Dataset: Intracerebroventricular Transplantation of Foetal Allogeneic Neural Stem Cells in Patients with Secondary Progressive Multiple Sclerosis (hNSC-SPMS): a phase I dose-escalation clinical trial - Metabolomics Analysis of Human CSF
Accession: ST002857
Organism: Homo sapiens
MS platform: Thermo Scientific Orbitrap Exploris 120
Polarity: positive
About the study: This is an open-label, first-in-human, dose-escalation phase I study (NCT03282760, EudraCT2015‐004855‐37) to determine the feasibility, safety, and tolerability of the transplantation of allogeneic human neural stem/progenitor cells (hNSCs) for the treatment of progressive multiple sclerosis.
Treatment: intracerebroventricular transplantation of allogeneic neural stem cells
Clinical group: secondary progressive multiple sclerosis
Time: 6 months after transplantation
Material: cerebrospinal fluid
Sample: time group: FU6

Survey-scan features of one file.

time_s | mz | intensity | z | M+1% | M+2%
110 | 894.7781 | 8.2e4 | - | - | -
110 | 789.6280 | 4.6e4 | - | - | -
110 | 362.2223 | 2.1e5 | - | - | -
110 | 757.3531 | 8.6e4 | - | - | -
110 | 894.8459 | 7.3e4 | - | - | -
110 | 197.1285 | 5.5e5 | - | - | -
110 | 114.0915 | 2.3e5 | - | - | -
110 | 794.2718 | 8.4e4 | - | - | -
110 | 437.2752 | 8.3e4 | - | - | -
110 | 882.3547 | 7.5e4 | - | - | -
111 | 211.1304 | 3.6e5 | - | - | -
111 | 186.9562 | 3.3e5 | - | - | -
111 | 215.1253 | 2.9e5 | - | - | -
111 | 171.1380 | 2.5e5 | - | - | -
111 | 199.9879 | 2.1e5 | - | - | -
111 | 171.9930 | 1.6e5 | - | - | -
111 | 176.9719 | 1.4e5 | - | - | -
111 | 459.2566 | 1.4e5 | - | - | -
111 | 158.0029 | 1.2e5 | - | - | -
111 | 189.1485 | 1.1e5 | - | - | -
111 | 253.1409 | 1.0e5 | - | - | -
111 | 239.1755 | 9.9e4 | - | - | -
111 | 797.2142 | 8.1e4 | - | - | -
111 | 157.0852 | 4.9e4 | - | - | -
111 | 115.0755 | 1.0e5 | - | - | -
111 | 112.5198 | 8.7e4 | - | - | -
111 | 170.1176 | 7.9e4 | - | - | -
111 | 130.9665 | 7.8e4 | - | - | -
111 | 844.4985 | 5.8e4 | - | - | -
111 | 841.2795 | 4.9e4 | - | - | -
111 | 385.2197 | 5.0e5 | - | - | -
111 | 363.2378 | 3.7e5 | - | - | -
111 | 269.1723 | 2.9e5 | - | - | -
111 | 169.0837 | 1.9e5 | - | - | -
111 | 283.1877 | 1.4e5 | - | - | -
111 | 90.0084 | 1.2e5 | - | - | -
111 | 255.1565 | 1.1e5 | - | - | -
111 | 211.1693 | 1.0e5 | - | - | -
111 | 934.3176 | 8.3e4 | - | - | -
111 | 126.0551 | 7.8e4 | - | - | -
111 | 314.2771 | 7.0e4 | - | - | -
111 | 111.0393 | 6.7e4 | - | - | -
111 | 448.2906 | 5.6e4 | - | - | -
111 | 152.0706 | 5.4e4 | - | - | -
111 | 331.2843 | 7.0e5 | 1 | 21 | -
111 | 213.1418 | 5.6e5 | - | - | -
111 | 181.0720 | 1.3e5 | - | - | -
111 | 121.0649 | 1.0e5 | - | - | -
111 | 721.2423 | 7.0e4 | - | - | -
111 | 148.9770 | 5.8e4 | - | - | -
111 | 156.9660 | 5.4e4 | - | - | -
111 | 344.2149 | 5.1e4 | - | - | -
112 | 111.5193 | 3.9e5 | - | - | -
112 | 111.5220 | 2.2e5 | - | - | -
112 | 299.2581 | 1.5e5 | - | - | -
112 | 149.9529 | 1.2e5 | - | - | -
112 | 152.0473 | 1.0e5 | - | - | -
112 | 267.1201 | 9.7e4 | - | - | -
112 | 132.1020 | 7.5e4 | - | - | -
112 | 102.0916 | 7.0e4 | - | - | -
112 | 102.0341 | 3.9e5 | - | - | -
112 | 145.0495 | 3.7e5 | - | - | -
112 | 94.0452 | 3.1e5 | - | - | -
112 | 127.0391 | 2.9e5 | - | - | -
112 | 95.0606 | 2.9e5 | - | - | -
112 | 361.2222 | 2.4e5 | - | - | -
112 | 99.0139 | 2.2e5 | - | - | -
112 | 464.1303 | 2.0e5 | - | - | -
112 | 144.0656 | 1.6e5 | - | - | -
112 | 405.2385 | 1.4e5 | - | - | -
112 | 190.9793 | 1.4e5 | - | - | -
112 | 156.9906 | 1.4e5 | - | - | -
112 | 283.2631 | 1.1e5 | - | - | -
112 | 99.0123 | 1.1e5 | - | - | -
112 | 273.0969 | 1.0e5 | - | - | -
112 | 330.1629 | 9.9e4 | - | - | -
112 | 295.1150 | 9.5e4 | - | - | -
112 | 200.9723 | 7.2e4 | - | - | -
112 | 114.0551 | 7.2e4 | - | - | -
112 | 269.1381 | 6.8e4 | - | - | -
112 | 155.0703 | 6.8e4 | - | - | -
112 | 116.9621 | 5.3e4 | - | - | -
112 | 84.0445 | 3.2e5 | - | - | -
112 | 271.2268 | 3.0e5 | - | - | -
112 | 257.1681 | 1.7e5 | - | - | -
112 | 269.2112 | 1.6e5 | - | - | -
112 | 90.0084 | 1.4e5 | - | - | -
112 | 253.2162 | 1.0e5 | - | - | -
112 | 128.0707 | 1.0e5 | - | - | -
112 | 169.1223 | 9.3e4 | - | - | -
112 | 192.9762 | 9.2e4 | - | - | -
112 | 73.0647 | 8.7e4 | - | - | -
112 | 170.4693 | 8.3e4 | - | - | -
112 | 147.0309 | 6.2e4 | - | - | -
112 | 187.0964 | 6.0e4 | - | - | -
112 | 158.9861 | 6.0e4 | - | - | -
112 | 178.9907 | 5.9e4 | - | - | -
112 | 194.9751 | 5.6e4 | - | - | -
112 | 158.0812 | 5.5e4 | - | - | -
113 | 313.2737 | 3.3e5 | - | - | -
113 | 102.0552 | 1.7e5 | - | - | -
113 | 115.9642 | 1.4e5 | - | - | -
113 | 465.1271 | 1.2e5 | - | - | -
113 | 303.0584 | 1.1e5 | - | - | -
113 | 110.0602 | 9.3e4 | - | - | -
113 | 209.1147 | 8.0e4 | - | - | -
113 | 486.1124 | 7.9e4 | - | - | -
113 | 780.9091 | 6.6e4 | - | - | -
113 | 103.5078 | 5.4e4 | - | - | -
113 | 151.9497 | 5.3e4 | - | - | -
113 | 123.0806 | 5.3e4 | - | - | -
113 | 211.1441 | 6.8e5 | - | - | -
113 | 100.0759 | 2.4e5 | - | - | -
113 | 343.2116 | 2.4e5 | - | - | -
113 | 321.1309 | 1.7e5 | - | - | -
113 | 143.0340 | 6.8e4 | - | - | -
113 | 130.0500 | 6.0e4 | - | - | -
113 | 185.1535 | 4.5e4 | - | - | -
113 | 143.1068 | 4.5e4 | - | - | -
113 | 554.1761 | 3.5e5 | - | - | -
113 | 441.2461 | 3.0e5 | - | - | -
113 | 411.0938 | 1.0e5 | - | - | -
113 | 283.1149 | 1.0e5 | - | - | -
113 | 169.0859 | 7.6e4 | - | - | -
113 | 201.1122 | 5.6e4 | - | - | -
113 | 767.0922 | 5.4e4 | - | - | -
113 | 119.0857 | 2.6e5 | - | - | -
113 | 194.1151 | 1.8e5 | - | - | -
113 | 113.0169 | 1.2e5 | - | - | -
113 | 172.1332 | 1.1e5 | - | - | -
113 | 167.9985 | 7.4e4 | - | - | -
113 | 419.2640 | 6.2e4 | - | - | -
113 | 272.2301 | 6.1e4 | - | - | -
113 | 126.9721 | 6.0e4 | - | - | -
113 | 285.2424 | 5.0e4 | - | - | -
113 | 311.0091 | 4.6e4 | - | - | -
113 | 141.9834 | 4.5e4 | - | - | -
113 | 90.0551 | 3.9e4 | - | - | -
113 | 562.1293 | 3.7e4 | - | - | -
114 | 97.5145 | 2.4e5 | - | - | -
114 | 281.1721 | 9.4e4 | - | - | -
114 | 157.9885 | 8.9e4 | - | - | -
114 | 93.5039 | 8.0e4 | - | - | -
114 | 112.5196 | 7.8e4 | - | - | -
114 | 94.5024 | 5.7e4 | - | - | -
114 | 241.1799 | 5.5e4 | - | - | -
114 | 116.1072 | 5.0e4 | - | - | -
114 | 183.9883 | 4.8e4 | - | - | -
114 | 239.2370 | 4.4e4 | - | - | -
114 | 215.1253 | 5.3e5 | - | - | -
114 | 485.1127 | 2.3e5 | - | - | -
114 | 114.0664 | 1.1e5 | - | - | -
114 | 84.0809 | 8.7e4 | - | - | -
114 | 217.1798 | 7.2e4 | - | - | -
114 | 124.0394 | 6.7e4 | - | - | -
114 | 127.0755 | 5.6e4 | - | - | -
114 | 100.0141 | 4.7e4 | - | - | -
114 | 165.9829 | 4.6e4 | - | - | -
114 | 173.0301 | 4.5e4 | - | - | -
114 | 243.1229 | 4.1e4 | - | - | -
114 | 338.3418 | 3.7e4 | - | - | -
114 | 273.1672 | 2.9e5 | - | - | -
114 | 109.1014 | 1.3e5 | - | - | -
114 | 77.9988 | 1.2e5 | - | - | -
114 | 297.2425 | 1.2e5 | - | - | -
114 | 223.1692 | 1.1e5 | - | - | -
114 | 265.1045 | 1.0e5 | - | - | -
114 | 269.1379 | 9.3e4 | - | - | -
114 | 251.1853 | 8.8e4 | - | - | -
114 | 863.1045 | 8.7e4 | - | - | -
114 | 225.1123 | 5.8e4 | - | - | -
114 | 297.1310 | 5.6e4 | - | - | -
114 | 179.1062 | 4.9e4 | - | - | -
114 | 337.1258 | 4.0e4 | - | - | -
114 | 159.1128 | 3.7e4 | - | - | -
114 | 559.1316 | 3.9e5 | - | - | -
114 | 561.1281 | 1.4e5 | - | - | -
114 | 195.1855 | 1.0e5 | - | - | -
114 | 102.5094 | 9.2e4 | - | - | -
114 | 767.2038 | 6.7e4 | - | - | -
114 | 311.1465 | 6.5e4 | - | - | -
114 | 115.0157 | 5.8e4 | - | - | -
115 | 137.1326 | 2.6e5 | - | - | -
115 | 99.0138 | 2.4e5 | - | - | -
115 | 212.0473 | 1.9e5 | - | - | -
115 | 131.9743 | 1.7e5 | - | - | -
115 | 211.1306 | 1.2e5 | - | - | -
115 | 153.1274 | 7.5e4 | - | - | -
115 | 325.1622 | 6.3e4 | - | - | -
115 | 427.2207 | 5.3e4 | - | - | -
115 | 95.0857 | 4.0e4 | - | - | -
115 | 125.0962 | 3.8e4 | - | - | -
115 | 253.1045 | 3.7e4 | - | - | -
115 | 246.2428 | 6.4e5 | - | - | -
115 | 175.0341 | 2.3e5 | - | - | -
115 | 195.9934 | 1.3e5 | - | - | -
115 | 445.2774 | 1.2e5 | - | - | -
115 | 112.5198 | 8.6e4 | - | - | -
115 | 112.5279 | 7.9e4 | - | - | -
115 | 285.2037 | 6.6e4 | - | - | -
